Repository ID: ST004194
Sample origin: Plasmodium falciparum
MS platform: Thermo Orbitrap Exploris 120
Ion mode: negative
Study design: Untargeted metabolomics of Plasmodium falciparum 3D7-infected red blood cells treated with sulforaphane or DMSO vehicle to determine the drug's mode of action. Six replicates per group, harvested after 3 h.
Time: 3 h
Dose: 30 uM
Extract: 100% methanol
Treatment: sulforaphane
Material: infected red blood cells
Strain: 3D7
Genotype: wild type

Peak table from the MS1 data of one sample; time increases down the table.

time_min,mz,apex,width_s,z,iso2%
14.56,438.772,1.9e5,32,-,-
14.56,714.596,1.8e5,25,-,-
14.56,644.641,1.2e5,21,-,-
14.56,638.685,1.0e5,27,-,-
14.56,733.575,5.8e4,18,-,-
14.58,636.686,2.0e5,29,-,-
14.58,676.641,2.0e5,27,1,24
14.58,850.510,1.5e5,21,-,-
14.58,625.663,1.2e5,24,1,-
14.58,538.728,1.1e5,31,-,-
14.58,774.598,1.1e5,26,-,-
14.58,675.642,1.0e5,23,-,-
14.58,776.597,7.4e4,26,-,-
14.58,793.577,6.7e4,8,-,-
14.58,794.575,6.6e4,23,-,-
14.58,892.463,6.6e4,24,-,-
14.58,844.553,6.5e4,20,1,-
14.58,912.511,5.8e4,23,-,-
14.59,614.640,2.3e5,28,-,-
14.59,568.652,1.3e5,27,-,-
14.59,888.466,1.2e5,25,1,-
14.59,836.599,7.3e4,27,-,-
14.61,752.552,1.2e5,25,-,-
14.61,524.708,1.1e5,25,-,-
14.61,237.864,1.1e5,27,-,-
14.62,514.334,3.2e5,25,-,-
14.64,745.597,6.6e4,22,-,-
14.64,93.020,6.3e4,10,-,-
14.65,695.619,8.2e4,24,-,-
14.67,224.166,1.6e5,48,1,-
14.67,298.190,6.2e4,16,-,-
14.69,451.312,6.3e4,6,-,-
14.73,93.020,6.3e4,15,-,-
14.81,121.041,1.2e5,16,-,-
14.81,451.312,7.4e4,10,1,-
14.87,360.797,5.9e4,17,-,-
14.88,451.350,7.1e4,15,1,-
14.90,278.852,5.7e4,16,-,-
14.91,220.887,3.2e5,16,-,-
14.91,276.854,2.5e5,17,-,-
14.91,254.863,9.4e4,17,-,-
14.91,294.851,6.3e4,16,-,-
14.93,342.825,9.0e4,11,-,-
14.95,569.265,5.4e5,4,-,-
14.95,172.958,2.9e5,6,-,-
14.95,195.906,2.1e5,4,-,-
14.95,118.918,9.4e4,5,-,-
14.95,192.911,6.7e4,5,-,-
14.96,516.331,1.4e5,21,-,-
14.96,172.917,7.9e4,20,-,-
14.99,489.303,5.2e5,39,1,-
14.99,488.309,4.5e5,37,1,30
14.99,307.151,3.2e5,17,1,-
14.99,260.880,9.9e4,14,-,-
15.02,100.986,8.2e4,31,-,-
15.02,204.913,7.5e4,17,-,-
15.05,611.403,1.1e5,55,-,-
15.05,238.889,6.9e4,14,-,-
15.05,729.521,5.7e4,18,-,-
15.07,76.970,2.9e5,54,-,-
15.07,154.947,8.5e4,26,-,-
15.07,745.513,6.2e4,17,-,-
15.08,165.041,1.5e5,12,-,-
15.08,469.340,5.8e4,22,-,-
15.10,166.984,2.8e5,29,-,-
15.10,547.317,8.0e4,20,-,-
15.10,548.312,7.0e4,26,1,-
15.10,195.051,6.9e4,38,-,-
15.10,173.957,5.9e4,24,-,-
15.11,172.958,5.4e5,10,-,-
15.11,191.020,3.0e5,12,-,-
15.13,121.041,9.1e4,21,-,-
15.14,74.994,1.2e5,168,-,-
15.14,478.791,8.2e4,7,-,-
15.16,172.958,5.7e5,9,-,-
15.16,398.824,1.3e5,8,-,-
15.17,191.020,6.2e5,4,-,-
15.22,340.840,2.6e5,7,-,-
15.22,356.814,1.1e5,8,-,-
15.22,362.822,7.7e4,7,-,-
15.22,358.838,6.8e4,7,-,-
15.24,378.796,6.0e4,8,-,-
15.27,173.045,1.1e5,141,-,-
15.27,147.030,9.4e4,75,-,-
15.27,190.044,7.4e4,22,-,-
15.30,131.083,2.3e5,5,-,-
15.31,569.265,6.5e5,8,1,6
15.31,172.958,5.3e5,5,-,-
15.36,171.030,5.7e4,23,-,-
15.38,306.076,1.3e5,50,-,-
15.38,175.025,7.1e4,125,-,-
15.39,111.009,1.8e5,11,-,-
15.39,117.929,1.7e5,25,-,-
15.41,195.906,4.4e5,23,1,-
15.41,143.916,1.7e5,20,-,-
15.41,138.971,6.7e4,9,-,-
15.41,210.992,6.5e4,8,-,-
15.42,196.895,2.6e5,7,-,-
15.42,196.976,1.9e5,8,-,-
15.42,268.856,1.5e5,10,-,-
